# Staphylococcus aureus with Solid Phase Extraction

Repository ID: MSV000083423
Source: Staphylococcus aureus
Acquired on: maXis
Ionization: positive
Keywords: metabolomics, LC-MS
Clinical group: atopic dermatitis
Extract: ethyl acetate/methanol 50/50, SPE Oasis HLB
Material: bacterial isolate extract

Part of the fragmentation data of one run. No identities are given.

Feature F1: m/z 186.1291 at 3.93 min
strong (>30%): 127.089 163.112 186.130
medium (5-30%): 115.043 145.094 146.110 163.071 181.117 182.133

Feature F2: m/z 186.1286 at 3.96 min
strong (>30%): 163.112
medium (5-30%): 128.094 128.964 145.099 164.111 181.122 181.949 186.130

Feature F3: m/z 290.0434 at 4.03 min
strong (>30%): 244.039 290.047
medium (5-30%): 95.084 201.037 203.108 245.052 272.153 283.088
weak (<5%): 228.017

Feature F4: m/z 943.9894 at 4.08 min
strong (>30%): 943.992
medium (5-30%): 217.110 331.183 368.114 397.146 417.184 424.480 425.221 454.906 529.316 556.736 807.323 868.864 884.826

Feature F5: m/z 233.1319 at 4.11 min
strong (>30%): 105.064 117.066 155.080 179.081 191.074 193.094 204.091

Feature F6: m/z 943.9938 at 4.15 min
strong (>30%): 944.005
medium (5-30%): 159.067 197.128 217.101 333.200 342.172 359.204 466.244 480.990 518.231 527.288 628.363 861.529 937.535

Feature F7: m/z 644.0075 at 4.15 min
strong (>30%): 644.007
medium (5-30%): 105.030 217.087 245.174 249.104 301.111 403.020 410.996 446.922 579.727 596.964
weak (<5%): 640.265

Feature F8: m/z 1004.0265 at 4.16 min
strong (>30%): 943.986
medium (5-30%): 158.024 230.108 240.088 336.907 455.225 468.190 496.285 586.273 683.245 854.417 940.082 944.100 944.992

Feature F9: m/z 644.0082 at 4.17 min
strong (>30%): 644.012
medium (5-30%): 184.961 261.082 312.182 363.937 384.691 395.189 460.735 474.867 498.825 502.049 609.151 614.752 617.036

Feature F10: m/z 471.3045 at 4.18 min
strong (>30%): 471.308
medium (5-30%): 125.094 161.140 239.100 265.064 311.010 411.105 435.115 467.127
weak (<5%): 302.203

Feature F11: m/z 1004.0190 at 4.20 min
strong (>30%): 943.993 945.004
medium (5-30%): 219.059 356.158 377.228 550.267 663.004 682.386 685.178 726.847 807.234 818.910 943.859 944.967

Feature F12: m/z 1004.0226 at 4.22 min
strong (>30%): 943.978 945.004
medium (5-30%): 266.144 316.197 325.762 358.690 453.218 683.268 773.619 832.468 840.674 942.973 943.718 945.998

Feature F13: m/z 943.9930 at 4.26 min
strong (>30%): 943.998
medium (5-30%): 217.111 263.141 326.102 341.839 369.140 389.043 465.279 583.340 622.003 649.299 677.071 791.551 899.400

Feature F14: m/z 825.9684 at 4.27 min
strong (>30%): 245.886 825.960
medium (5-30%): 154.997 184.155 187.091 254.921 256.965 263.893 416.901 467.912 475.177 606.883 721.844 820.347

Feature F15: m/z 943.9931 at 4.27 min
strong (>30%): 943.999
medium (5-30%): 113.057 155.064 249.132 308.206 324.921 471.738 556.999 583.269 619.277 740.304
weak (<5%): 319.119 383.047 764.121

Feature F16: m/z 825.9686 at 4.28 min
strong (>30%): 581.938 825.971
medium (5-30%): 174.080 230.877 237.108 238.957 245.894 293.903 314.941 358.890 469.918 511.297 694.962 695.914

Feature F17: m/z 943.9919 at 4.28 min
strong (>30%): 943.985
medium (5-30%): 230.105 262.110 339.106 358.166 367.155 373.135 391.061 419.006 454.974 495.754 587.246 725.232 828.720

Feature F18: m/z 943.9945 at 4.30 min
strong (>30%): 943.995
medium (5-30%): 136.071 255.010 311.093 350.894 358.145 498.838 523.290 532.131 707.291 923.014
weak (<5%): 323.233 373.152 513.311

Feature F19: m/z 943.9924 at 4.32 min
strong (>30%): 943.990
medium (5-30%): 125.058 248.919 277.051 354.155 385.977 476.964 586.376 611.999 612.820 885.741
weak (<5%): 234.858 320.936 854.376

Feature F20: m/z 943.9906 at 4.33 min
strong (>30%): 943.983
medium (5-30%): 344.179 356.960 460.719 493.216 565.919 569.360 630.312 718.164 757.566 902.978

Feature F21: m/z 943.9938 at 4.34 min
strong (>30%): 943.996
medium (5-30%): 172.951 213.116 270.125 372.798 462.238 489.881 647.731 771.424 789.944 902.000 904.027 939.888

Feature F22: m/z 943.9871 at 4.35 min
strong (>30%): 943.989
medium (5-30%): 399.162 492.742 515.240 520.292 564.748 572.252 572.340 616.047 658.143 761.969 775.134 921.996 927.468

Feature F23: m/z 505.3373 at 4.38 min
strong (>30%): 505.332
medium (5-30%): 152.062 235.090 254.987 298.945 331.103 350.219 386.874 408.771 446.979 447.301 456.051 462.962 489.178

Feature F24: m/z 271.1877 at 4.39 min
strong (>30%): 271.186
medium (5-30%): 99.113

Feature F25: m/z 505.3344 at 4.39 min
strong (>30%): 505.334
medium (5-30%): 310.754 319.852 355.188

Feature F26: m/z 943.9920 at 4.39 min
strong (>30%): 944.002
medium (5-30%): 130.063 414.477 600.789 670.817 790.947 903.997 940.502
weak (<5%): 324.729 460.121 603.025 730.373 847.933 942.257

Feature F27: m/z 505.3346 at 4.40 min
strong (>30%): 505.334
medium (5-30%): 388.223 503.193
weak (<5%): 280.230 281.053 295.948 313.209 321.210 333.102 344.101 368.825 385.175 451.027 487.028

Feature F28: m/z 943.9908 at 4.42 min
strong (>30%): 943.990
medium (5-30%): 141.049 153.085 207.896 267.126 299.110 322.973 342.170 422.899 493.198 601.252 789.974 863.909 923.802

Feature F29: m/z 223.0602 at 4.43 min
strong (>30%): 98.102 187.198

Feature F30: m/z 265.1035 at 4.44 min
strong (>30%): 265.105
medium (5-30%): 207.096 240.903 249.201 255.831
weak (<5%): 250.067
